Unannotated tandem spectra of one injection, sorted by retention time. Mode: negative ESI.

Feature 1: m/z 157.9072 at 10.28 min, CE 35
61.9871 / 100 | 157.9073 / 69 | 92.0493 / 3

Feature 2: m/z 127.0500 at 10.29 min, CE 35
127.0502 / 100 | 81.0446 / 18 | 118.8802 / 3

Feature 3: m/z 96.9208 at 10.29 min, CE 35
78.9656 / 100 | 60.9919 / 74 | 96.9210 / 55 | 63.0172 / 47 | 87.1053 / 46 | 68.0443 / 42 | 69.0776 / 40 | 92.9476 / 40 | 69.0273 / 38

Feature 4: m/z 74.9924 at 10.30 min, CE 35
74.9925 / 100 | 72.9918 / 1 | 59.9660 / 1 | 58.9736 / 1

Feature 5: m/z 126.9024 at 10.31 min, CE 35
126.9025 / 100 | 81.0445 / 18 | 113.0917 / 4 | 62.0658 / 4 | 120.9912 / 3

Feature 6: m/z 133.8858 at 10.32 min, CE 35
133.8860 / 100 | 107.0238 / 2 | 65.0133 / 1 | 75.0076 / 1 | 55.9143 / 1 | 65.8902 / 1 | 126.0563 / 1

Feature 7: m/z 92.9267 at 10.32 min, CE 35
92.9268 / 100 | 65.0133 / 3 | 79.9382 / 1 | 70.1017 / 1 | 65.0513 / 1 | 70.0616 / 1

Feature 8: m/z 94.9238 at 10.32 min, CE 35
76.9688 / 100 | 94.9238 / 9

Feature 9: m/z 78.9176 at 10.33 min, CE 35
78.9176 / 100

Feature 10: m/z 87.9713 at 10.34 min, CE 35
66.9140 / 100 | 61.0405 / 94 | 79.8777 / 88

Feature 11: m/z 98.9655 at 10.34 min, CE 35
55.9846 / 100 | 55.0269 / 94 | 62.9558 / 91

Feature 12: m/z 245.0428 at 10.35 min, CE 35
245.0430 / 100 | 152.9949 / 88 | 78.9578 / 60 | 171.0056 / 39 | 96.9684 / 5 | 216.8366 / 3

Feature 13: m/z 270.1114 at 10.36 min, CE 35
217.0709 / 100 | 212.0742 / 55 | 158.8010 / 20 | 69.0626 / 18 | 105.9253 / 18 | 222.9230 / 18 | 160.9480 / 18 | 71.0111 / 17 | 51.0148 / 17 | 74.0556 / 16

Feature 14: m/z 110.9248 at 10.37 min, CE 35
110.9248 / 100 | 68.0129 / 1 | 75.9032 / 1 | 87.0375 / 1 | 62.9270 / 1

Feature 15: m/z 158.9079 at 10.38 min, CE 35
61.9871 / 100 | 158.9081 / 47 | 115.0752 / 11 | 78.9176 / 7 | 141.0658 / 6 | 97.0647 / 5 | 132.0554 / 3 | 106.0396 / 3 | 62.9841 / 2 | 142.0498 / 2

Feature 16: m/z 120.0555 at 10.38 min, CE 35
120.0555 / 100 | 61.9871 / 24 | 79.0290 / 6 | 78.8968 / 5 | 89.9682 / 5 | 69.0602 / 4

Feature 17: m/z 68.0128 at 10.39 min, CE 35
68.0129 / 100 | 50.0024 / 33 | 59.2616 / 4 | 66.2845 / 3 | 65.2990 / 3 | 52.8931 / 3

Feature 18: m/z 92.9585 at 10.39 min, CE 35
92.9587 / 100 | 65.0133 / 20 | 73.0102 / 13 | 74.9895 / 11 | 65.9974 / 11 | 70.0495 / 10 | 62.9182 / 9 | 73.0072 / 9

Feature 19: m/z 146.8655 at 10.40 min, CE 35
146.8657 / 100 | 105.0445 / 1 | 65.0132 / 1 | 106.0395 / 1 | 71.0743 / 1

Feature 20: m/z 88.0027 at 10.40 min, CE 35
88.0028 / 100 | 66.2694 / 14 | 51.6222 / 12 | 63.2361 / 11 | 64.6048 / 11 | 59.7822 / 11 | 57.9660 / 11

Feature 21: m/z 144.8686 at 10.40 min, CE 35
144.8687 / 100 | 118.0399 / 6 | 101.0595 / 3 | 72.9418 / 3 | 83.0488 / 2 | 74.9389 / 1 | 88.0391 / 1 | 119.1116 / 1

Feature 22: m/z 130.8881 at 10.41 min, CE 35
130.8881 / 100 | 131.0352 / 1

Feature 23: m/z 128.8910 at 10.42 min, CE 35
128.8910 / 100

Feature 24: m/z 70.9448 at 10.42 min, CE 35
70.9448 / 100 | 50.3745 / 6 | 51.0507 / 5

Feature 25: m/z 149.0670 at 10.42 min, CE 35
149.0671 / 100 | 59.0126 / 59 | 122.0347 / 16 | 106.0398 / 15 | 75.8797 / 12 | 126.0054 / 11

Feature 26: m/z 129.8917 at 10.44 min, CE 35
129.8919 / 100 | 65.0133 / 1

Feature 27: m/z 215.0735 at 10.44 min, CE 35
215.0736 / 100 | 188.8791 / 35 | 66.9648 / 21 | 142.9149 / 16 | 149.1154 / 13 | 144.0080 / 11 | 65.9570 / 10 | 147.0998 / 9 | 144.0002 / 5 | 93.0526 / 4

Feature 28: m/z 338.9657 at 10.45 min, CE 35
302.9893 / 100 | 267.0125 / 87 | 154.9148 / 37 | 210.9413 / 34 | 216.0938 / 26 | 228.9520 / 18 | 216.0806 / 12 | 210.9855 / 12 | 78.9577 / 8 | 172.9252 / 8

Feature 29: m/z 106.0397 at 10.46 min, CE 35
106.0398 / 100 | 65.0133 / 16 | 64.0180 / 12 | 59.9952 / 2 | 79.0288 / 1

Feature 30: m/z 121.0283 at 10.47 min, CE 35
121.0283 / 100 | 93.0333 / 49 | 65.0134 / 31 | 66.8934 / 28 | 90.0898 / 25 | 69.0821 / 19

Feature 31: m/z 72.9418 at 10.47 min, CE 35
72.9419 / 100 | 61.8886 / 5 | 50.3408 / 5 | 50.6852 / 5 | 64.3004 / 5 | 58.9715 / 5 | 66.6201 / 5 | 61.3555 / 4 | 59.5726 / 4 | 58.5595 / 4

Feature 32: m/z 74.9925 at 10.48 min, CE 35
74.9926 / 100 | 59.9661 / 1 | 72.9917 / 1 | 64.0350 / 1

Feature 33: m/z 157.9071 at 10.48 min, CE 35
61.9871 / 100 | 157.9074 / 71 | 92.0493 / 2

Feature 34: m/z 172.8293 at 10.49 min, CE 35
172.8298 / 100 | 154.9465 / 50 | 111.0803 / 16 | 78.9176 / 12 | 112.9221 / 11 | 114.9191 / 11 | 132.0556 / 10 | 136.8618 / 10 | 131.0815 / 7 | 129.0910 / 5

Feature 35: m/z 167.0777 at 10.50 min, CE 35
80.9639 / 100 | 132.8668 / 93 | 149.0671 / 93 | 122.0843 / 79 | 167.0777 / 27 | 79.9561 / 8 | 124.0139 / 3

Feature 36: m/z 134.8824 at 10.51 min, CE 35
134.8825 / 100 | 75.0075 / 17 | 99.9245 / 2 | 89.0231 / 2 | 59.0126 / 2 | 72.9918 / 1 | 71.0126 / 1

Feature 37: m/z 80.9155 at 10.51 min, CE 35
80.9156 / 100 | 65.0132 / 1

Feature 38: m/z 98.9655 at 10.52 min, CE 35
66.9760 / 100 | 60.9920 / 100 | 66.9524 / 93

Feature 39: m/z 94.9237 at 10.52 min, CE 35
76.9688 / 100 | 94.9238 / 10

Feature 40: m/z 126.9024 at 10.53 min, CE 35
126.9025 / 100 | 81.0447 / 6 | 103.9773 / 3

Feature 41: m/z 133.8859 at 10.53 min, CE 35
133.8860 / 100 | 107.0239 / 2 | 65.0133 / 1 | 106.0398 / 1 | 117.0966 / 1 | 108.0853 / 1 | 118.0599 / 1

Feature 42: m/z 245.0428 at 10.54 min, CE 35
245.0429 / 100 | 152.9948 / 85 | 78.9578 / 58 | 171.0055 / 39 | 96.9683 / 4

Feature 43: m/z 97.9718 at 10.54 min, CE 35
70.0287 / 100 | 79.1080 / 72 | 97.9706 / 64 | 78.9593 / 53

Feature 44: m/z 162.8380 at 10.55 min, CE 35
162.8380 / 100 | 121.0508 / 3 | 119.0488 / 1 | 82.0396 / 1 | 136.0502 / 1 | 118.9911 / 1 | 120.0553 / 1 | 119.0805 / 1 | 103.0021 / 1

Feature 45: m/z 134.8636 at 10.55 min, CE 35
134.8642 / 100 | 75.0075 / 13 | 72.9918 / 2 | 89.0230 / 1 | 99.9243 / 1 | 59.0126 / 1

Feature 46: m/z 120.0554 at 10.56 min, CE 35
120.0556 / 100 | 61.9871 / 34 | 93.0331 / 7 | 50.9447 / 5

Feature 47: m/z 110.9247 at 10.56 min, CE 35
110.9248 / 100 | 68.0130 / 1 | 99.9655 / 1 | 95.9409 / 1 | 85.0315 / 1 | 70.9630 / 1

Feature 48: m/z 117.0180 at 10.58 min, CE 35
73.0282 / 100 | 117.0182 / 21 | 99.0075 / 11 | 90.0085 / 4

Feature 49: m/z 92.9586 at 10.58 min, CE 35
92.9587 / 100 | 65.0133 / 29 | 73.0103 / 12 | 70.0748 / 7 | 60.0107 / 7 | 70.1042 / 7

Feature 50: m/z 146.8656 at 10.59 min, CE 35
146.8657 / 100 | 119.0239 / 1 | 114.0546 / 1

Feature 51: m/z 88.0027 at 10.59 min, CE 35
88.0028 / 100 | 69.0388 / 19 | 81.8826 / 13 | 62.9918 / 13 | 61.0829 / 13 | 72.0735 / 12 | 72.0712 / 12 | 68.9597 / 11 | 69.0499 / 11

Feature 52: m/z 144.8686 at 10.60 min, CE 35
144.8687 / 100 | 118.0398 / 6 | 101.0596 / 3 | 83.0490 / 2 | 72.9418 / 1 | 84.0444 / 1 | 117.0192 / 1

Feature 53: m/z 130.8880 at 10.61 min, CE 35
130.8881 / 100

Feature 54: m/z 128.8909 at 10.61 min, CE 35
128.8910 / 100

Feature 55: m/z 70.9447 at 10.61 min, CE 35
70.9448 / 100 | 52.9799 / 5 | 58.9406 / 5 | 64.0209 / 5 | 52.9173 / 4

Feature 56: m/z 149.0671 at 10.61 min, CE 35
149.0670 / 100 | 59.0126 / 40 | 101.0229 / 15 | 106.0399 / 15 | 145.9130 / 12

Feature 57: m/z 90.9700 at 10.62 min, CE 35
90.9701 / 100 | 74.9895 / 16 | 50.0024 / 13 | 75.9609 / 5 | 59.9661 / 2 | 87.9185 / 2

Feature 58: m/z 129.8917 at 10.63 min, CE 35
129.8918 / 100 | 65.0132 / 1

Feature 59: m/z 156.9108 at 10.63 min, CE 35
61.9871 / 100 | 156.9110 / 40 | 93.0526 / 8 | 113.0196 / 7 | 130.0399 / 3 | 62.9841 / 2

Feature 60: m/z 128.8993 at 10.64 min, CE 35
128.8910 / 100

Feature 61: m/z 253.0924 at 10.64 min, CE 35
253.0928 / 100 | 59.0126 / 78 | 101.0231 / 73 | 89.0231 / 65 | 71.0126 / 49 | 198.9537 / 35 | 113.0232 / 30 | 161.0446 / 28 | 119.0338 / 20 | 216.9647 / 11

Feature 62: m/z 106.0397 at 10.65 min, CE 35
106.0399 / 100 | 65.0133 / 16 | 64.0180 / 11 | 59.9953 / 3 | 72.9640 / 1 | 79.0291 / 1 | 87.0283 / 1 | 72.9560 / 1

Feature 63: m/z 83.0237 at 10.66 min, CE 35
83.0238 / 100 | 66.9579 / 2 | 65.0048 / 1

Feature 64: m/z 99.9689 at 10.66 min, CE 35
58.0286 / 100 | 79.1434 / 32 | 58.2411 / 30 | 64.1584 / 29 | 59.1232 / 29 | 66.4421 / 27 | 80.3131 / 27 | 73.3390 / 27 | 90.8415 / 26 | 51.6607 / 26

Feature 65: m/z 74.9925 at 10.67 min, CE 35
74.9925 / 100 | 72.9919 / 1 | 59.9660 / 1

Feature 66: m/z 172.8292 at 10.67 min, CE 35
172.8298 / 100 | 154.9463 / 32 | 112.9219 / 12 | 111.0804 / 12 | 114.9190 / 10 | 136.8619 / 8 | 132.0557 / 5 | 129.0911 / 4 | 78.9176 / 4 | 129.0546 / 3

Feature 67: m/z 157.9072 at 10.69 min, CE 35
61.9871 / 100 | 157.9073 / 72

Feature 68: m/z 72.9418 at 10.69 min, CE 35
72.9419 / 100 | 66.4020 / 5 | 69.2632 / 4 | 61.2518 / 4

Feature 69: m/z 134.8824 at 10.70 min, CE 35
134.8824 / 100 | 75.0075 / 17 | 72.9918 / 2 | 59.0126 / 2 | 99.9245 / 1 | 89.0231 / 1

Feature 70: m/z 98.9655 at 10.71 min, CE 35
80.1082 / 100 | 89.0767 / 92 | 70.9503 / 87 | 76.9159 / 84

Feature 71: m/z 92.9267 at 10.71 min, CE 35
92.9268 / 100 | 65.0133 / 4 | 73.0101 / 2 | 85.8633 / 1

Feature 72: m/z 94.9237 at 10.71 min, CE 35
76.9688 / 100 | 94.9238 / 8

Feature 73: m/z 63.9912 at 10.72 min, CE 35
63.9914 / 100 | 63.9612 / 1

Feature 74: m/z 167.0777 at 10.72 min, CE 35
132.8667 / 100 | 80.9639 / 92 | 149.0671 / 90 | 122.0843 / 69 | 167.0777 / 24 | 79.9560 / 7 | 124.0141 / 5

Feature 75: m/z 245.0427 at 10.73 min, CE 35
245.0430 / 100 | 152.9949 / 92 | 78.9578 / 60 | 171.0056 / 38 | 96.9684 / 5

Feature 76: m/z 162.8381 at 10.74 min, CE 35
162.8380 / 100 | 121.0507 / 2 | 119.0487 / 1 | 82.0397 / 1 | 118.9910 / 1 | 135.0440 / 1

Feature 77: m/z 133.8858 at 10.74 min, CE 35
133.8859 / 100 | 107.0238 / 2 | 65.0133 / 1 | 91.0289 / 1 | 86.9742 / 1 | 69.9217 / 1

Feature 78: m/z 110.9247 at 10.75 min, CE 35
110.9248 / 100 | 58.0719 / 1 | 54.0224 / 1

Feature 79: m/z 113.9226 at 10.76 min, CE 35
113.9227 / 100 | 72.0077 / 10 | 60.9884 / 5 | 86.1193 / 4 | 78.9901 / 4

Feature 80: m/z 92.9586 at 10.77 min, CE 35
92.9587 / 100 | 65.0133 / 19 | 73.0103 / 12 | 65.9973 / 9 | 70.0802 / 9 | 80.0858 / 8 | 79.9558 / 8 | 61.9248 / 7

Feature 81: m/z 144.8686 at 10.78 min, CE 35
144.8687 / 100 | 118.0398 / 4 | 101.0595 / 3 | 83.0489 / 2 | 72.9418 / 1 | 56.9117 / 1 | 116.8724 / 1 | 59.0164 / 1

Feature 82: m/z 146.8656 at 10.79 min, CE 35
146.8657 / 100 | 87.0075 / 1 | 105.0446 / 1

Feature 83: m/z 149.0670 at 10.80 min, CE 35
149.0670 / 100 | 59.0127 / 40 | 74.9926 / 22 | 101.0232 / 12 | 59.0142 / 10 | 69.8860 / 8 | 67.0425 / 8

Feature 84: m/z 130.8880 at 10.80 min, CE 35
130.8882 / 100

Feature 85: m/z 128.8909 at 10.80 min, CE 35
128.8910 / 100 | 85.0282 / 1

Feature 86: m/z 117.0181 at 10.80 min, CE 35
73.0282 / 100 | 117.0181 / 21 | 99.0075 / 11 | 90.0086 / 8 | 99.9245 / 4

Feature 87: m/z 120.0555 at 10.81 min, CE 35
120.0556 / 100 | 61.9872 / 35 | 79.0289 / 4

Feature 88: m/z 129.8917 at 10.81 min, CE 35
129.8918 / 100 | 65.0133 / 1

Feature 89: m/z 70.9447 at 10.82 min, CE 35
70.9448 / 100 | 51.5464 / 5 | 58.8888 / 5 | 63.8291 / 5 | 69.2675 / 4 | 59.6843 / 4 | 56.4495 / 4

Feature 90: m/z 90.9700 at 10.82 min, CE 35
90.9701 / 100 | 74.9895 / 12 | 50.0024 / 9 | 75.9610 / 2 | 59.9661 / 1 | 61.0163 / 1 | 64.0182 / 1

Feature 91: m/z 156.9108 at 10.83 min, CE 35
61.9871 / 100 | 156.9109 / 40 | 93.0526 / 8 | 113.0195 / 8 | 130.0399 / 5

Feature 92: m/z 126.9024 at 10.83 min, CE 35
126.9024 / 100 | 57.0332 / 3 | 118.0219 / 3

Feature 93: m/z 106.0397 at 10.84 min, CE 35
106.0398 / 100 | 65.0133 / 15 | 64.0180 / 11 | 59.9953 / 2 | 79.0289 / 1

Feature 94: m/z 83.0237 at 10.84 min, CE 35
83.0238 / 100 | 66.9580 / 1 | 75.3639 / 1 | 78.8220 / 1

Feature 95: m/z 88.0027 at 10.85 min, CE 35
88.0028 / 100 | 69.2175 / 11 | 59.4962 / 10 | 54.5314 / 10 | 55.6941 / 9

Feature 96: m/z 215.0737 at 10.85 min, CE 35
215.0736 / 100 | 188.8791 / 74 | 66.9648 / 24 | 149.1156 / 12 | 65.9570 / 10 | 144.0081 / 9 | 147.0998 / 8 | 189.8798 / 7 | 143.9997 / 5 | 93.0526 / 4

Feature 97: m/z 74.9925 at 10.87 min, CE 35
74.9925 / 100 | 59.9660 / 1

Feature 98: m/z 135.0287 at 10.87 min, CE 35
75.0075 / 100 | 135.0288 / 41 | 72.9918 / 10 | 99.9244 / 8 | 59.0125 / 6 | 89.0230 / 5

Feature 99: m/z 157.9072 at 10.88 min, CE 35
61.9871 / 100 | 157.9073 / 70

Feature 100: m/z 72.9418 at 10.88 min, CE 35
72.9419 / 100 | 58.9047 / 6 | 63.8246 / 6 | 61.3369 / 6 | 62.6281 / 5 | 51.5657 / 5 | 63.9659 / 5 | 53.8609 / 5

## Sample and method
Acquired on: Q Exactive
Time: 24 hours
Setting: Puget Sound seawater, 8 m depth, summer
Dose: 90 nM
Treatment: 13C7,15N-labelled homarine
Material: marine particulate matter on filter
Method: HILIC negative mode DDA
Latitude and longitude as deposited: 48.15 N, 123.01 W
Dataset: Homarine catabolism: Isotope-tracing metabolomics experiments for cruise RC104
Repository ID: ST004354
